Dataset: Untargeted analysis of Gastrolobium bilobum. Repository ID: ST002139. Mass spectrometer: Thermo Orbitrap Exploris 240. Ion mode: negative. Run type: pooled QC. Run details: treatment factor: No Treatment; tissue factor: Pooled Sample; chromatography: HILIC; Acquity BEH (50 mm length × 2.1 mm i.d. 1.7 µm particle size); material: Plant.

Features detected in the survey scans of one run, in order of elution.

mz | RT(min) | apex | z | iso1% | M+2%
436.0317 | 2.07 | 1.1e5 | - | - | -
129.9365 | 2.07 | 1.0e5 | - | - | -
141.9365 | 2.07 | 8.3e4 | - | - | -
223.0613 | 2.07 | 7.9e4 | - | - | -
239.0564 | 2.07 | 6.1e4 | - | - | -
505.0989 | 2.08 | 4.0e5 | 1 | 22 | -
227.0565 | 2.08 | 2.6e5 | - | - | -
203.0821 | 2.08 | 2.1e5 | - | - | -
50.5672 | 2.08 | 1.4e5 | - | - | -
227.0617 | 2.08 | 1.3e5 | - | - | -
59.3534 | 2.08 | 1.2e5 | - | - | -
400.0919 | 2.08 | 1.1e5 | - | - | -
550.0249 | 2.08 | 7.7e4 | - | - | -
173.9264 | 2.08 | 6.8e4 | - | - | -
56.3512 | 2.08 | 5.2e4 | - | - | -
401.1301 | 2.08 | 3.5e5 | - | - | -
601.1599 | 2.08 | 1.1e5 | - | - | -
418.1202 | 2.08 | 9.7e4 | - | - | -
355.1249 | 2.08 | 8.9e4 | - | - | -
431.1404 | 2.08 | 7.9e4 | - | - | -
547.1878 | 2.09 | 3.4e5 | - | - | -
469.1176 | 2.09 | 9.5e4 | - | - | -
132.8678 | 2.09 | 4.0e5 | - | - | -
288.9546 | 2.09 | 2.1e5 | - | - | -
254.0156 | 2.09 | 7.7e4 | - | - | -
212.9793 | 2.09 | 6.8e4 | - | - | -
290.9812 | 2.09 | 6.4e4 | - | - | -
359.1197 | 2.10 | 2.9e5 | - | - | -
313.1140 | 2.10 | 1.9e5 | - | - | -
327.0310 | 2.10 | 1.8e5 | - | - | -
376.1098 | 2.10 | 1.7e5 | - | - | -
427.1075 | 2.10 | 1.6e5 | - | - | -
349.0757 | 2.10 | 8.2e4 | - | - | -
82.9719 | 2.10 | 5.2e4 | - | - | -
367.9063 | 2.10 | 4.7e4 | - | - | -
201.0018 | 2.10 | 3.7e4 | - | - | -
281.0879 | 2.10 | 5.1e5 | - | - | -
193.0601 | 2.10 | 3.3e5 | - | - | -
191.0666 | 2.10 | 1.5e5 | - | - | -
372.1229 | 2.10 | 4.3e4 | - | - | -
